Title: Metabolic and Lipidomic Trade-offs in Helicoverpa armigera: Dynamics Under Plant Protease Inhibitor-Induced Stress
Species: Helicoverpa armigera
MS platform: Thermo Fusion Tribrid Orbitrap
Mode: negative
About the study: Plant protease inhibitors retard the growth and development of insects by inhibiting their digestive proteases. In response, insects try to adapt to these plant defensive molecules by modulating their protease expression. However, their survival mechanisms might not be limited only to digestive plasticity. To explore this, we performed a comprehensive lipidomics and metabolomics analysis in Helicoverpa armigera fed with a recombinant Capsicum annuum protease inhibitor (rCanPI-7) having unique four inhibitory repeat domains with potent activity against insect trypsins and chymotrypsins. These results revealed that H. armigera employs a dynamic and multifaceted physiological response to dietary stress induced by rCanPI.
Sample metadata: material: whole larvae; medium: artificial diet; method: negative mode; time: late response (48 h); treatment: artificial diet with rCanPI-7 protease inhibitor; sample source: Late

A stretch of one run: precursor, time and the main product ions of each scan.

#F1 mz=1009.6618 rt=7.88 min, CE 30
163.803:10 166.801:10 384.793:12 407.775:15 493.335:100 526.681:13 585.975:13 650.751:15 709.416:12 825.620:13 1009.662:45

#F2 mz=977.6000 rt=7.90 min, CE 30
205.160:6 221.155:6 259.170:2 277.181:19 347.223:18 395.244:5 401.232:3 437.255:45 449.254:3 491.266:3 655.422:100 709.430:4 913.587:2

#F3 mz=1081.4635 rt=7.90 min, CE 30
110.899:16 116.099:17 152.996:61 407.952:18 407.983:20 591.213:58 665.244:22 762.686:19 945.487:100

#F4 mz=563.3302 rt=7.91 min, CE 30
138.909:2 148.999:2 197.102:2 284.082:3 329.154:3 402.883:3 493.334:4 494.338:6 495.338:100

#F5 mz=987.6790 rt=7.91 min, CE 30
136.029:7 144.822:6 148.817:15 148.836:25 148.847:16 493.336:100

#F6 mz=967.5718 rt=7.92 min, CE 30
149.116:5 154.842:5 204.218:6 205.160:11 221.155:39 277.181:27 327.185:6 347.223:21 381.057:5 395.243:10 437.255:41 459.417:5 464.745:6 655.421:100 709.431:27 749.244:5 804.995:6

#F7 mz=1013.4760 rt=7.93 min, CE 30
104.107:10 138.045:10 152.996:90 208.193:10 279.233:32 288.243:11 288.988:12 339.395:11 425.144:11 546.718:11 583.634:10 591.211:84 666.328:10 945.489:100

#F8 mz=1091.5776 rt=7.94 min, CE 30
100.934:100 137.852:4 158.976:36 357.340:3 402.965:3 500.485:4

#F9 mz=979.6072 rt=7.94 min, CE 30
77.097:10 89.958:9 106.082:11 112.985:11 132.073:9 159.937:11 199.770:10 221.155:12 223.133:15 277.181:20 278.185:18 347.223:18 348.226:19 437.255:29 438.259:40 439.260:13 460.412:10 578.080:10 598.937:12 655.422:22 656.425:100 657.429:98 845.140:11

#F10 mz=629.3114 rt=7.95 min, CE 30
173.487:3 493.336:100 561.323:5

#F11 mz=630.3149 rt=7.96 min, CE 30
493.336:10 494.339:100 494.381:2 562.326:6

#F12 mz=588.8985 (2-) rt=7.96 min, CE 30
80.172:5 86.005:5 95.641:4 112.986:82 157.396:5 173.487:14 180.973:43 235.303:6 248.960:100 316.948:19 346.250:6 410.160:6 425.708:6 463.177:6 1016.569:6

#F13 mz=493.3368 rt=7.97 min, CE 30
96.960:11 493.336:100

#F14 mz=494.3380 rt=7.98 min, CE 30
96.960:11 494.339:100

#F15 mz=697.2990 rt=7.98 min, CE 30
493.336:100 561.323:7

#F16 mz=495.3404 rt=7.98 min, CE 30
96.960:6 98.956:6 98.964:1 495.338:100

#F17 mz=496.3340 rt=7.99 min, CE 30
96.960:2 98.956:11 98.964:2 117.879:1 165.062:1 195.866:2 444.965:1 496.337:100

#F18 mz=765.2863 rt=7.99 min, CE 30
112.985:3 493.294:3 493.336:100 561.323:23

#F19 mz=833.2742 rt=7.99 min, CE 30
86.904:2 102.943:3 112.986:4 160.804:3 229.747:3 250.806:2 293.809:3 398.901:3 493.336:100 532.601:3 544.909:3 561.324:21

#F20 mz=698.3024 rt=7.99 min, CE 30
88.874:2 100.933:2 178.085:2 207.977:3 208.808:3 214.994:2 245.926:2 301.360:2 493.337:13 494.339:100 562.327:6

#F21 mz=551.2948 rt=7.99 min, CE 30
96.960:3 182.048:3 235.991:3 279.174:2 281.202:2 285.955:2 409.148:2 450.715:3 468.503:2 486.304:3 493.336:100 494.853:3 505.346:7 533.597:2 548.388:3 551.293:20

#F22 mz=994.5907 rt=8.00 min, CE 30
145.968:19 148.808:25 148.816:39 148.825:48 148.835:100 148.843:44 148.852:34 148.879:22 165.831:19 228.829:18 316.757:21 381.957:21 585.258:24 614.628:19 645.960:20 926.014:24

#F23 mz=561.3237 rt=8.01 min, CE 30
96.960:4 493.336:100

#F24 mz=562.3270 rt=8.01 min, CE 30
96.960:3 493.338:4 494.339:100

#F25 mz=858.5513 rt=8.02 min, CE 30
132.862:8 157.042:8 160.158:9 168.043:8 279.233:100 281.248:34 293.212:88 452.200:10 505.870:10 527.263:10 643.815:9 809.713:9

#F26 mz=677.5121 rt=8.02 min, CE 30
121.994:11 127.051:34 145.061:18 167.960:13 187.021:10 255.233:20 327.175:12 421.269:25 493.335:14 551.295:23 677.510:100

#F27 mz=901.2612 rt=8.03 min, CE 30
80.019:6 112.986:10 143.945:5 155.977:6 165.885:7 343.910:7 346.104:5 360.304:5 454.541:6 493.336:100 536.625:7 561.323:49 572.150:5 606.790:6 672.060:7 765.863:6 866.726:7

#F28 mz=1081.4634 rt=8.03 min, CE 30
140.946:17 152.996:43 170.902:19 279.232:25 279.720:18 591.210:51 945.487:100 961.708:16

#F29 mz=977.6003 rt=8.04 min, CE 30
205.160:6 221.155:7 259.171:3 277.181:21 347.223:21 395.244:7 437.255:42 449.253:2 491.266:3 655.422:100 709.433:5 751.758:2

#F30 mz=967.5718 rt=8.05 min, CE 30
88.996:7 187.053:7 210.753:7 221.155:39 277.181:22 283.795:7 347.223:14 406.809:8 437.255:37 453.406:8 491.267:11 655.423:100 709.436:21 841.945:7

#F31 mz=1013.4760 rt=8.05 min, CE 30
152.996:82 168.065:10 279.233:39 334.833:9 391.045:10 483.987:10 591.213:61 687.319:11 713.142:10 945.491:100 968.294:10

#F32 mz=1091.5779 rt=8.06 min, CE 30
90.997:6 100.934:100 151.990:7 158.975:32 159.840:6 159.890:6 187.084:6 213.872:6 264.156:5 363.206:7 406.167:6 406.197:8 590.035:6 729.640:7

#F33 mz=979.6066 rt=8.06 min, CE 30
78.987:22 79.076:26 84.028:22 110.025:22 112.985:42 193.184:23 193.878:25 347.224:26 348.225:25 438.259:58 439.263:24 462.034:23 582.849:24 605.762:23 655.422:43 656.427:88 657.429:100 862.968:27

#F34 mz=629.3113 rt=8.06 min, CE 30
493.336:100 561.325:5

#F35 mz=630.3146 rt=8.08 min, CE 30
493.336:12 494.339:100 494.381:2 562.327:6

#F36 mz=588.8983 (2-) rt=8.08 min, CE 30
83.235:3 84.722:3 102.273:3 112.986:76 114.126:4 126.180:4 173.483:7 173.491:6 180.973:41 188.737:4 194.540:3 242.931:3 248.961:100 316.948:20 355.920:4 363.852:4 366.635:4 410.142:4 474.620:4 565.025:4

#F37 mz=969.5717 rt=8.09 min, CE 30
76.876:8 103.000:7 110.841:7 112.985:8 221.155:11 228.794:8 249.146:7 309.168:8 347.224:9 406.429:8 415.667:8 437.255:10 493.336:100 529.831:9 561.322:58 655.421:20 657.428:17 717.548:8 825.303:9

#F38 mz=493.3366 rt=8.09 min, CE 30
96.960:11 493.336:100

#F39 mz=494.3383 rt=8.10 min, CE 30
96.960:11 494.339:100

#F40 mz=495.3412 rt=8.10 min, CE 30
96.960:7 98.956:5 98.964:1 495.344:100
